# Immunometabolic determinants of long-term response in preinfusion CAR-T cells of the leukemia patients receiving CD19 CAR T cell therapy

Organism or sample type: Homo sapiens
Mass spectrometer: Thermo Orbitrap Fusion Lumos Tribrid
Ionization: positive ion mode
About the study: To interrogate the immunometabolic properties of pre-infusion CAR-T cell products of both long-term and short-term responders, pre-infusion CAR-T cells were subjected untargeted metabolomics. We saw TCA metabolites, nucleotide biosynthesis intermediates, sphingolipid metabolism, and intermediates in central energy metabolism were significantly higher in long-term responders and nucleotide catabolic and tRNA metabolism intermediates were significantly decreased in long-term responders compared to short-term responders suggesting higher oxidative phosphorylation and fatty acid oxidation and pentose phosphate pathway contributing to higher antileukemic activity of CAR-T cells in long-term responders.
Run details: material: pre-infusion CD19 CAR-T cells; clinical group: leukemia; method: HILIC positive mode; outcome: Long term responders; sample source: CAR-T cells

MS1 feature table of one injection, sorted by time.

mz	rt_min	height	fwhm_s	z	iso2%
87.0917	8.30	4.2e5	40	-	-
150.0138	8.30	1.4e5	5	-	-
75.0997	8.32	9.9e4	85	-	-
241.0233	8.33	1.3e5	19	-	-
288.2031	8.34	1.5e5	10	-	-
255.1010	8.34	1.2e5	8	-	-
185.0782	8.34	9.9e4	7	-	-
80.1309	8.35	2.8e5	7	-	-
133.0606	8.35	2.8e5	2	-	-
158.1651	8.35	1.2e5	5	-	-
131.1178	8.36	9.3e5	5	-	-
385.1289	8.37	3.3e5	6	-	-
332.0954	8.37	1.6e5	9	-	-
405.2093	8.37	1.1e5	6	-	-
195.0029	8.38	3.2e5	6	-	-
310.1141	8.38	1.4e5	11	-	-
133.0607	8.39	8.6e5	6	1	-
124.0523	8.39	4.1e5	24	-	-
87.0553	8.39	2.1e5	142	-	-
177.0247	8.39	2.0e5	7	-	-
239.0486	8.39	1.7e5	6	1	-
379.9859	8.40	1.9e5	7	-	-
198.0526	8.41	3.8e5	6	-	-
475.0829	8.41	1.2e5	5	-	-
497.0651	8.41	1.1e5	5	-	-
453.1012	8.42	1.4e5	5	-	-
176.1030	8.43	1.8e5	5	-	-
365.1054	8.44	5.4e5	7	-	-
159.0764	8.44	1.3e5	7	-	-
379.0847	8.44	1.1e5	8	-	-
126.1365	8.45	5.0e5	12	-	-
167.0896	8.45	2.5e5	124	1	-
131.1178	8.46	1.1e6	10	-	-
87.0916	8.46	4.4e5	6	-	-
361.1831	8.46	9.7e4	5	-	-
83.0603	8.47	5.2e5	5	-	-
236.9513	8.47	1.1e5	4	-	-
241.0297	8.47	1.1e5	6	-	-
384.9673	8.48	9.2e4	4	-	-
214.9692	8.49	9.9e5	5	1	-
334.9282	8.49	2.3e5	5	-	-
142.9481	8.50	7.0e5	34	-	-
83.0603	8.50	5.2e5	4	-	-
175.9853	8.51	9.8e4	31	-	-
96.0443	8.53	3.0e5	65	1	-
210.9931	8.53	2.7e5	55	-	-
511.9929	8.53	2.1e5	6	-	-
588.1102	8.53	1.9e5	6	-	-
490.0110	8.53	1.9e5	8	-	-
229.2024	8.53	1.7e5	4	-	-
474.1731	8.53	1.5e5	4	-	-
540.0504	8.53	1.4e5	3	-	-
183.0941	8.53	1.2e5	53	-	-
371.1012	8.53	1.2e5	87	-	-
137.0588	8.53	1.1e5	62	-	-
562.0320	8.53	1.1e5	4	-	-
204.0866	8.53	9.6e4	9	-	-
349.1175	8.54	7.7e5	7	-	-
252.0198	8.54	7.0e5	58	1	-
152.0473	8.54	4.5e5	59	-	-
212.0778	8.54	4.0e5	6	-	-
228.0198	8.54	3.8e5	57	-	-
695.1330	8.54	2.6e5	4	1	-
717.1146	8.54	2.5e5	5	1	-
229.0038	8.54	1.7e5	57	-	-
739.0962	8.54	9.9e4	4	-	-
181.0285	8.55	7.6e5	34	1	-
158.0125	8.55	3.2e5	32	-	-
157.9746	8.55	2.7e5	28	-	-
165.0509	8.55	2.6e5	43	-	-
266.0885	8.55	2.3e5	7	-	-
139.9878	8.55	2.2e5	30	-	-
200.0231	8.55	1.8e5	29	-	-
345.0710	8.55	1.5e5	4	-	-
427.0446	8.55	1.4e5	4	-	-
180.9785	8.55	1.4e5	41	-	-
386.0473	8.55	1.3e5	5	-	-
403.9901	8.55	1.2e5	5	-	-
358.1040	8.55	9.4e4	6	-	-
426.0479	8.56	2.1e5	6	-	-
346.0550	8.56	1.8e5	5	-	-
126.1365	8.57	5.4e5	11	-	-
80.1309	8.57	2.9e5	5	-	-
333.0865	8.57	6.9e5	5	1	-
355.0686	8.57	1.7e5	7	-	-
350.1209	8.57	1.3e5	6	-	-
124.0868	8.57	1.1e5	4	-	-
87.0917	8.60	5.8e5	7	-	-
170.1651	8.60	4.4e5	5	-	-
380.1486	8.60	3.4e5	6	1	-
90.0913	8.60	3.4e5	38	-	-
80.1309	8.60	2.5e5	2	-	-
248.1242	8.60	1.0e5	9	-	-
247.0939	8.61	7.6e5	10	1	-
97.0760	8.61	3.9e5	24	-	-
538.1636	8.61	2.3e5	126	-	-
137.0708	8.61	1.1e5	18	-	-
694.0875	8.64	9.9e4	5	-	-
83.0603	8.64	5.9e5	6	-	-
127.0866	8.65	3.3e5	76	-	-
97.0283	8.67	3.5e5	6	-	-
466.9838	8.67	2.7e5	6	-	-
671.0605	8.67	1.8e5	4	1	-
649.0786	8.67	1.7e5	4	-	-
488.9657	8.67	1.4e5	5	-	-
393.1092	8.67	1.2e5	6	-	-
159.9700	8.67	1.1e5	25	-	-
162.0761	8.68	1.7e5	6	-	-
87.0916	8.69	6.3e5	7	-	-
206.1023	8.69	6.1e5	7	1	-
175.0714	8.69	2.1e5	6	-	-
323.0276	8.69	1.2e5	5	-	-
83.0603	8.70	5.8e5	3	-	-
274.9905	8.70	2.0e5	5	-	-
361.0656	8.71	1.2e5	10	-	-
251.0697	8.71	1.1e5	5	-	-
126.1365	8.72	4.5e5	4	-	-
311.9835	8.73	1.4e5	3	-	-
182.0786	8.73	1.1e5	3	-	-
268.1404	8.73	1.0e5	5	-	-
227.0340	8.73	9.8e4	3	-	-
126.1364	8.74	4.5e5	3	1	-
393.0183	8.74	4.5e5	3	-	-
192.0244	8.74	3.3e5	3	-	-
203.1502	8.74	1.5e5	4	-	-
264.0015	8.74	1.1e5	3	-	-
102.0549	8.75	1.0e6	4	1	-
262.9070	8.75	4.0e5	2	-	-
496.1076	8.75	3.1e5	3	1	-
490.9952	8.75	2.3e5	3	-	-
365.0493	8.75	1.2e5	3	-	-
352.0550	8.75	1.1e5	3	-	-
382.8656	8.75	9.6e4	3	-	-
301.9574	8.75	9.5e4	4	-	-
149.0574	8.75	9.5e4	4	-	-
330.0731	8.76	6.3e5	5	1	-
531.0343	8.77	9.6e4	3	-	-
302.9464	8.78	8.6e5	11	-	-
170.0424	8.78	1.6e5	3	-	-
465.9367	8.78	1.4e5	3	-	-
428.0174	8.78	1.1e5	2	-	-
90.0913	8.79	4.1e5	11	-	-
358.8762	8.79	3.7e5	9	-	-
563.9133	8.79	1.8e5	3	-	-
216.1455	8.79	1.1e5	4	-	-
340.0810	8.79	1.0e5	7	-	-
356.0759	8.80	1.6e5	7	-	-
126.1364	8.81	4.4e5	3	-	-
98.9841	8.81	3.0e5	7	-	-
87.0917	8.82	6.2e5	5	-	-
129.1022	8.82	4.0e5	106	-	-
123.0553	8.83	4.5e5	81	-	-
124.0523	8.83	4.5e5	2	-	-
96.0443	8.83	4.3e5	20	-	-
578.7753	8.83	1.7e5	8	-	-
456.8278	8.83	1.6e5	10	-	-
654.7702	8.83	1.5e5	6	-	-
536.7939	8.83	9.9e4	10	-	-
438.8425	8.84	9.5e5	7	-	-
200.9969	8.84	5.7e5	70	-	-
420.8974	8.84	5.5e5	9	1	-
83.0603	8.84	5.4e5	2	1	-
396.8609	8.84	5.4e5	7	1	-
316.8947	8.84	3.5e5	9	-	-
476.8271	8.84	3.2e5	6	1	-
518.8739	8.84	2.4e5	6	1	-
556.7932	8.84	2.1e5	6	-	-
442.8794	8.84	2.0e5	14	-	-
350.8577	8.84	1.9e5	13	-	-
433.8871	8.84	1.9e5	6	-	-
391.8842	8.84	1.3e5	15	-	-
353.9207	8.84	1.3e5	7	-	-
340.9310	8.85	4.1e5	12	1	-
430.8619	8.85	3.6e5	13	-	-
364.9673	8.85	2.6e5	12	1	-
460.8245	8.85	2.4e5	10	-	-
332.8850	8.85	2.3e5	17	-	-
418.8429	8.85	1.6e5	11	-	-
414.8845	8.85	1.5e5	13	-	-
522.8455	8.85	1.4e5	9	-	-
386.9493	8.85	1.3e5	13	-	-
498.8092	8.85	1.3e5	10	-	-
352.8531	8.85	9.5e4	14	-	-
83.0603	8.87	5.5e5	3	1	-
448.8347	8.87	9.3e4	11	-	-
124.0523	8.88	5.0e5	3	-	-
74.0964	8.89	9.7e5	18	-	-
376.8614	8.89	1.6e5	12	-	-
188.1394	8.90	3.0e5	6	-	-
95.0603	8.90	2.7e5	106	-	-
187.2251	8.90	1.7e5	141	-	-
123.0552	8.90	4.6e5	2	-	-
83.0603	8.92	5.5e5	4	-	-
324.9282	8.92	3.5e5	13	-	-
124.0757	8.92	9.7e4	139	-	-
134.0447	8.94	5.7e5	3	-	-
112.0505	8.95	8.3e5	6	-	-
346.0411	8.95	8.0e5	5	1	-
124.0523	8.95	5.4e5	5	-	-
293.0982	8.95	3.8e5	6	1	-
380.8581	8.95	2.8e5	13	-	-
346.0095	8.95	1.2e5	6	-	-
151.0965	8.96	1.4e5	96	-	-
611.1846	8.97	1.5e5	112	-	-
612.1824	8.97	1.1e5	124	-	-
249.1082	8.97	1.0e5	4	-	-
306.0756	8.97	9.9e4	4	-	-
536.1652	8.98	6.4e5	141	-	-
134.0448	8.98	5.2e5	4	-	-
262.9070	8.98	1.9e5	10	-	-
275.9346	8.98	1.9e5	18	-	-
188.0918	8.98	1.8e5	7	-	-
327.0083	8.98	1.7e5	138	-	-
236.9571	8.98	1.7e5	15	-	-
174.1237	8.98	1.4e5	7	-	-
295.9030	8.98	1.1e5	17	-	-
422.9050	8.98	1.0e5	12	-	-
87.0917	8.98	6.5e5	10	-	-
123.0553	8.98	5.1e5	5	-	-
124.0869	8.98	4.1e5	5	-	-
95.0603	8.98	3.1e5	24	-	-
180.0881	8.98	2.8e5	4	-	-
293.9075	8.98	2.7e5	18	-	-
546.0452	8.98	1.1e5	4	-	-
152.0567	8.99	8.9e5	5	1	-
124.0523	8.99	5.8e5	4	-	-
145.0972	8.99	4.2e5	64	-	-
127.0866	8.99	4.1e5	22	-	-
155.0815	8.99	1.7e5	61	-	-
218.9842	8.99	1.4e5	15	-	-
189.1234	8.99	1.4e5	50	-	-
380.0604	9.00	1.3e5	5	-	-
126.1365	9.01	5.0e5	20	-	-
129.1022	9.01	4.4e5	13	-	-
396.0551	9.01	2.6e5	5	-	-
395.0709	9.01	1.2e5	4	-	-
111.0552	9.02	2.8e5	103	-	-
283.0191	9.02	2.7e5	4	-	-
187.1078	9.02	2.5e5	59	-	-
268.1041	9.02	1.8e5	86	-	-
349.0741	9.02	1.1e5	5	-	-
239.1491	9.02	1.1e5	86	-	-
115.0501	9.02	1.0e5	101	-	-
368.0601	9.02	9.7e4	6	-	-
101.1073	9.03	2.8e5	67	-	-
114.0913	9.03	1.8e5	85	-	-
329.0054	9.03	1.7e5	136	-	-
123.0998	9.03	1.2e5	90	-	-
114.1106	9.03	1.2e5	71	-	-
83.0603	9.04	5.9e5	5	-	-
96.0443	9.04	4.8e5	3	-	-
90.0913	9.04	4.3e5	13	-	-
243.0266	9.04	2.2e5	5	-	-
114.0661	9.04	1.7e5	68	-	-
111.0916	9.04	1.4e5	44	-	-
288.2535	9.04	1.1e5	18	-	-
217.1048	9.04	9.4e4	8	-	-
97.0283	9.05	8.8e5	2	-	-
130.1590	9.05	8.6e5	46	-	-
124.0869	9.05	7.4e5	4	-	-
123.0553	9.05	6.0e5	18	-	-
403.0824	9.05	4.9e5	8	1	-
228.0198	9.05	2.9e5	14	-	-
501.0590	9.05	2.9e5	3	-	-
85.0760	9.05	2.1e5	9	-	-
239.1061	9.05	1.7e5	6	-	-
152.0706	9.05	1.5e5	109	-	-
465.1034	9.05	1.1e5	4	-	-
336.1405	9.05	1.1e5	3	-	-
124.9998	9.05	1.0e5	14	-	-
335.0950	9.06	9.2e5	7	1	-
492.1559	9.06	2.5e5	4	-	-
513.0149	9.06	2.4e5	7	-	-
344.1188	9.06	1.9e5	6	-	-
761.1922	9.06	1.5e5	5	-	-
229.0038	9.06	1.4e5	16	-	-
215.1390	9.06	1.3e5	58	-	-
495.0421	9.06	1.3e5	7	-	-
72.0443	9.06	1.2e5	70	-	-
722.1763	9.06	1.2e5	4	-	-
515.0110	9.06	1.1e5	5	-	-
374.1295	9.07	3.4e5	5	-	-
73.0284	9.07	3.2e5	4	-	-
295.1026	9.07	3.2e5	5	-	-
87.0440	9.07	2.7e5	7	-	-
103.0389	9.07	2.4e5	5	-	-
143.0339	9.07	1.8e5	4	-	-
328.1239	9.07	1.4e5	5	-	-
390.1605	9.07	1.2e5	4	-	-
282.1184	9.07	1.1e5	4	-	-
241.0709	9.07	1.1e5	5	-	-
506.1716	9.07	9.9e4	5	-	-
196.0816	9.07	9.5e4	4	-	-
87.0916	9.08	7.8e5	5	-	-
99.0552	9.08	2.8e5	106	-	-
72.0807	9.08	1.6e5	51	-	-
178.2836	9.08	1.5e5	4	-	-
214.0921	9.08	1.4e5	5	-	-
137.0820	9.08	1.1e5	5	-	-
99.0440	9.08	1.0e5	5	-	-
98.0317	9.08	9.6e4	5	-	-
341.1079	9.09	9.1e5	4	1	-
739.2108	9.09	7.2e5	4	1	-
300.1292	9.09	5.2e5	5	1	-
174.0761	9.09	3.9e5	5	-	-
143.0815	9.09	2.9e5	92	-	-
265.0919	9.09	2.5e5	5	-	-
80.0494	9.09	2.3e5	53	-	-
161.0444	9.09	2.0e5	5	-	-
773.1482	9.09	1.6e5	5	-	-
755.1757	9.09	1.3e5	5	-	-
415.0381	9.09	1.3e5	7	-	-
74.0600	9.09	1.3e5	44	-	-
122.0812	9.09	1.1e5	25	-	-
114.0549	9.09	1.1e5	60	-	-
163.0601	9.09	1.1e5	4	-	-
734.2556	9.09	9.5e4	4	-	-
397.0742	9.10	6.9e5	6	1	8
305.0846	9.10	5.1e5	8	1	-
252.0197	9.10	4.0e5	20	1	-
404.1763	9.10	3.0e5	4	-	-
582.0607	9.10	2.8e5	4	-	-
210.9931	9.10	1.9e5	18	-	-
384.1078	9.10	1.4e5	5	-	-
379.0850	9.10	1.3e5	7	-	-
156.0420	9.10	1.2e5	9	-	-
261.0371	9.10	1.1e5	11	-	-
117.1022	9.10	1.1e5	62	-	-
219.0054	9.10	1.0e5	5	-	-
185.0922	9.11	1.1e5	62	-	-
115.0865	9.12	9.9e5	93	-	-
124.0869	9.12	8.4e5	4	-	-
87.0916	9.12	7.8e5	3	-	-
127.0866	9.12	4.8e5	26	1	-
96.0443	9.12	4.8e5	4	-	-
100.0757	9.12	3.3e5	53	-	-
132.1019	9.12	2.6e5	54	-	-
110.0600	9.12	1.9e5	88	-	-
143.1179	9.12	1.5e5	57	-	-
94.0651	9.12	1.1e5	59	-	-
141.1022	9.12	1.0e5	54	-	-
125.0233	9.13	6.5e5	2	-	-
130.0975	9.13	3.7e5	6	-	-
86.0600	9.13	2.0e5	60	-	-
158.0924	9.13	1.1e5	6	-	-
489.1146	9.14	6.4e5	3	1	-
124.0523	9.15	4.8e5	4	-	-
109.0760	9.15	1.6e5	68	-	-
335.0739	9.16	4.1e5	3	-	-
137.0708	9.16	1.2e5	27	-	-
74.0964	9.16	8.9e5	20	-	-
204.0866	9.16	5.7e5	4	1	-
630.0707	9.16	5.0e5	3	1	-
138.0549	9.16	4.4e5	4	1	-
156.0768	9.16	3.2e5	27	-	-
130.0862	9.16	3.2e5	7	-	-
186.0762	9.16	3.1e5	4	-	-
426.9914	9.16	2.6e5	4	-	-
405.0096	9.16	2.0e5	4	-	-
144.0655	9.16	1.9e5	4	-	-
84.0807	9.16	1.3e5	8	-	-
98.0600	9.16	1.1e5	22	-	-
625.1150	9.16	9.9e4	3	-	-
447.0677	9.17	9.2e5	4	1	-
147.1129	9.17	8.2e5	8	1	-
96.0443	9.17	4.8e5	6	-	-
90.0913	9.17	4.6e5	9	-	-
482.1980	9.17	4.5e5	4	1	-
246.1562	9.17	2.5e5	5	-	-
103.0866	9.17	1.3e5	54	-	-
137.0820	9.17	1.2e5	3	-	-
504.1800	9.17	9.6e4	4	-	-
124.0869	9.18	7.6e5	4	-	-
87.0917	9.18	7.3e5	8	-	-
324.0593	9.19	8.0e5	5	1	-
346.0411	9.19	3.3e5	5	-	-
469.0493	9.19	1.0e5	4	-	-
225.0160	9.21	1.2e5	5	-	-
283.0190	9.22	2.8e5	6	-	-
615.1542	9.22	1.9e5	3	-	-
280.9642	9.22	1.1e5	18	-	-
99.0746	9.23	5.8e5	6	-	-
126.1365	9.23	4.2e5	22	-	-
113.0709	9.23	4.1e5	66	-	-
201.1234	9.23	3.4e5	61	-	-
85.0760	9.23	2.8e5	19	-	-
100.0631	9.23	2.2e5	2	-	-
163.0978	9.23	2.1e5	8	-	-
197.1032	9.23	2.0e5	2	-	-
110.0712	9.23	1.6e5	29	-	-
179.0928	9.23	1.5e5	14	-	-
178.2832	9.23	1.5e5	4	-	-
137.0709	9.23	1.3e5	12	-	-
99.0683	9.23	1.3e5	6	-	-
99.0790	9.23	1.0e5	2	-	-
96.0556	9.23	9.7e4	28	-	-
322.0706	9.24	2.9e5	3	-	-
116.0706	9.24	1.8e5	27	-	-
133.0971	9.25	1.3e5	9	-	-
126.0662	9.26	1.0e5	60	-	-
